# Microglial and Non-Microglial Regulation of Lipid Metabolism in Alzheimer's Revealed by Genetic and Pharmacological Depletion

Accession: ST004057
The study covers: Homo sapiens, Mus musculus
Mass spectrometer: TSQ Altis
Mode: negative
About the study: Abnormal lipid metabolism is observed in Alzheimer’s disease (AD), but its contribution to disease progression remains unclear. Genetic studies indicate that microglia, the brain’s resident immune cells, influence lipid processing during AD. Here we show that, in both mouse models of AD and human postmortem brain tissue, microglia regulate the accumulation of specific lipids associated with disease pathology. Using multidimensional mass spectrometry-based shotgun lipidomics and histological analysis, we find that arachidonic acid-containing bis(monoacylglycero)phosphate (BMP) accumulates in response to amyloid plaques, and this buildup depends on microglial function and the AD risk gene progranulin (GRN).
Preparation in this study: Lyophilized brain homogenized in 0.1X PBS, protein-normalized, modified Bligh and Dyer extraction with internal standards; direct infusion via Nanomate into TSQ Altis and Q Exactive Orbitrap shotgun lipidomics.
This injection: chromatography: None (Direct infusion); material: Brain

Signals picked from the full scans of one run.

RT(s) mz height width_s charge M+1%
47 934.6 5.3e4 13 - -
47 978.1 3.5e4 16 - -
47 912.2 3.5e4 6 - -
47 769.1 1.1e5 10 - -
47 700.0 6.6e4 11 - -
47 705.2 6.5e4 6 - -
47 904.0 5.3e4 9 - -
47 649.5 4.7e4 11 - -
47 991.9 4.4e4 6 - -
47 958.0 4.0e4 25 - -
47 969.7 3.2e4 4 - -
48 754.5 1.6e5 11 - -
48 821.2 1.0e5 6 - -
48 813.4 9.3e4 14 - -
48 676.7 8.5e4 4 - -
48 679.8 7.5e4 6 - -
48 609.6 6.9e4 16 - -
48 923.0 6.7e4 10 - -
48 875.8 6.6e4 10 - -
48 859.3 6.2e4 14 - -
48 874.1 6.1e4 14 1 87
48 904.6 6.0e4 16 - -
48 974.8 5.6e4 6 - -
48 944.7 4.7e4 6 - -
48 909.8 4.5e4 12 - -
48 906.0 4.4e4 6 - -
48 635.5 3.8e4 5 - -
49 742.8 1.1e5 10 - -
49 714.1 1.0e5 6 - -
49 850.8 7.5e4 6 - -
49 974.3 7.4e4 4 - -
49 681.3 6.4e4 19 - -
49 897.2 5.7e4 6 - -
49 827.1 5.1e4 8 - -
49 614.0 4.8e4 8 - -
49 899.5 4.5e4 14 - -
50 601.1 8.5e4 11 - -
50 861.3 8.0e4 5 - -
50 614.3 5.8e4 16 - -
50 640.1 5.2e4 13 - -
50 960.5 4.6e4 8 - -
50 948.8 4.3e4 10 - -
50 998.0 3.5e4 6 - -
51 868.2 6.9e4 6 - -
51 797.8 1.0e5 3 - -
51 671.0 7.7e4 11 - -
51 699.0 7.3e4 19 - -
51 712.3 7.0e4 6 - -
51 906.5 6.9e4 14 - -
51 879.0 6.3e4 6 - -
51 995.4 5.7e4 11 - -
51 898.6 5.5e4 10 - -
51 607.4 5.2e4 7 - -
51 915.0 3.9e4 12 - -
51 970.8 3.5e4 9 - -
52 891.3 6.1e4 15 1 81
52 805.1 5.9e4 10 - -
52 902.9 5.8e4 6 - -
52 985.3 4.6e4 14 - -
52 935.0 3.3e4 6 - -
52 927.0 2.9e4 3 - -
53 707.0 5.4e4 6 - -
53 988.5 4.8e4 6 - -
53 942.0 3.1e4 6 - -
53 901.2 3.0e4 4 - -
54 978.5 5.7e4 6 - -
54 856.0 5.6e4 10 - -
54 866.0 5.0e4 5 - -
54 940.1 4.4e4 6 - -
55 801.3 7.5e4 16 - -
55 734.4 7.1e4 5 - -
55 914.6 4.5e4 6 - -
55 613.5 4.3e4 6 - -
55 602.9 8.3e4 4 - -
55 735.3 6.9e4 4 - -
55 692.0 6.4e4 17 - -
55 655.4 5.3e4 7 - -
55 959.9 4.1e4 4 - -
56 713.6 6.3e4 6 - -
56 759.5 5.6e4 6 - -
57 654.7 5.5e4 9 - -
